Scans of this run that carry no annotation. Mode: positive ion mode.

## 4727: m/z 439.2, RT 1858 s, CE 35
strong (>30%): 421.2 277.2 276.1
medium (5-30%): 420.6 397.5 394.9 381.0 305.1 275.2 259.1

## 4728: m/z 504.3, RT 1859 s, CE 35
strong (>30%): 165.0
weak (<5%): 495.1 486.3 372.3 342.3 341.3 326.9 309.1 178.1

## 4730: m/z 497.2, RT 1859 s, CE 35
strong (>30%): 335.2
medium (5-30%): 479.1 336.3 317.1
weak (<5%): 461.2 454.2 436.9 367.2 349.3 318.2

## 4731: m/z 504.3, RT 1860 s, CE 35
strong (>30%): 164.9
medium (5-30%): 326.6
weak (<5%): 486.3 451.0 442.3 422.3 372.4 342.3 341.3 309.3

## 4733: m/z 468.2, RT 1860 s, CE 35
strong (>30%): 450.1 415.0 414.2 397.1 379.2 378.4 338.2 306.1 248.9
medium (5-30%): 342.4

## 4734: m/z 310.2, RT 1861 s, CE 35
strong (>30%): 266.2
medium (5-30%): 303.7 293.1 292.3 265.1 264.3 248.1 208.0 179.9
weak (<5%): 301.2

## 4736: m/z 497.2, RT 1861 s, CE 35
strong (>30%): 335.2
medium (5-30%): 479.1 336.2 317.2
weak (<5%): 461.0 435.3 423.4 381.1 349.2 313.2

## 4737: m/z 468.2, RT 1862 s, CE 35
strong (>30%): 450.5 431.9 414.6 412.1 397.0 379.3 306.3 249.0 167.1 149.1

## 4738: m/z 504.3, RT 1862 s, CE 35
strong (>30%): 165.0
medium (5-30%): 486.2
weak (<5%): 450.0 445.2 377.7 372.3 342.3 341.4 326.7 178.0

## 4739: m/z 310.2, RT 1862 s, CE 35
strong (>30%): 266.2
medium (5-30%): 293.1 292.2 208.2
weak (<5%): 301.3 282.6 248.4 180.0 148.0 131.2

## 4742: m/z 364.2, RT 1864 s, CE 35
strong (>30%): 346.0 167.1
medium (5-30%): 355.2 293.3 283.7 225.1 202.0 189.2 184.9 131.3

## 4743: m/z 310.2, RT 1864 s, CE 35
strong (>30%): 266.2
medium (5-30%): 292.2 265.2 208.2
weak (<5%): 293.0 283.2 248.2 207.2 180.9 180.1

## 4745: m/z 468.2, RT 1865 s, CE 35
strong (>30%): 450.3 396.9 379.0 248.5 167.0
medium (5-30%): 415.1 414.2 396.2 332.1 320.0

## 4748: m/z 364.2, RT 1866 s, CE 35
strong (>30%): 167.1
medium (5-30%): 355.2 346.0 336.4 324.2 288.2 217.8 202.2 165.3 137.1

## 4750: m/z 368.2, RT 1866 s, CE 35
strong (>30%): 206.1 205.1
medium (5-30%): 359.2 350.2 332.9 297.2 188.1 160.1
weak (<5%): 353.7 159.2

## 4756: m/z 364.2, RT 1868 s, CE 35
strong (>30%): 346.2 167.1
medium (5-30%): 354.9 341.5 315.1 265.2 202.3 165.2 149.2 131.0

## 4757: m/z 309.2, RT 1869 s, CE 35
strong (>30%): 265.2
medium (5-30%): 207.1
weak (<5%): 291.1 251.1 247.2

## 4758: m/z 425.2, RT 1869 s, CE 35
strong (>30%): 407.1 263.2
medium (5-30%): 416.6 415.8 389.2 381.4 359.7 345.2 262.2 261.4

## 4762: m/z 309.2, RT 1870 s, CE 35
strong (>30%): 265.2
medium (5-30%): 291.1 207.2
weak (<5%): 247.3

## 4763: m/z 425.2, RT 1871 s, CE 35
strong (>30%): 407.1
medium (5-30%): 401.3 390.5 389.1 381.3 337.0 313.1 303.0 295.1 263.1

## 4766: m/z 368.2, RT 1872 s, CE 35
strong (>30%): 206.1 205.0
medium (5-30%): 351.0 350.2 333.1 332.3 297.0 170.9 160.2 159.2

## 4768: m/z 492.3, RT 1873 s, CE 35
strong (>30%): 313.2
weak (<5%): 475.0 474.3

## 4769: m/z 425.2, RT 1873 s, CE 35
strong (>30%): 407.2
medium (5-30%): 405.8 382.5 381.0 353.2 335.3 308.4 262.9 244.9 140.9

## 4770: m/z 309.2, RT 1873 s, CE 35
strong (>30%): 265.1
medium (5-30%): 291.1 207.2
weak (<5%): 247.2

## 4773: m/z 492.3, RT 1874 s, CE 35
strong (>30%): 313.1
weak (<5%): 474.9 474.2

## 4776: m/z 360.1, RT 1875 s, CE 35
strong (>30%): 342.6 341.4 181.0
medium (5-30%): 340.5 316.0 300.2 275.2 260.1 198.3 106.6

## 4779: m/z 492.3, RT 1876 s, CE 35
strong (>30%): 313.2
medium (5-30%): 474.6
weak (<5%): 475.3

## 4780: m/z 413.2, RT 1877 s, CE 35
strong (>30%): 395.2 313.3 251.1 215.1
medium (5-30%): 367.2 301.1 297.1 237.1 203.1 147.2

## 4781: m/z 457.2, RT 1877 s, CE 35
strong (>30%): 439.1
medium (5-30%): 448.1 421.1 413.3 411.1 338.9 324.9 295.1 293.1 147.1

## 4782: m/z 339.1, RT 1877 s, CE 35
strong (>30%): 321.2 320.4 303.0
medium (5-30%): 330.0 311.0 307.1 297.2 293.0 279.1 163.0

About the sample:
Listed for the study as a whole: Petroselinum crispum, blank sample
MS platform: LTQ-FT (Thermo Fisher Scientific)
Sample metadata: tissue: shoot; treatment: greenhouse grown, 15N labeled; organism: Petroselinum crispum; cultivar: Paramount
Study: LC-MS analysis of parsley
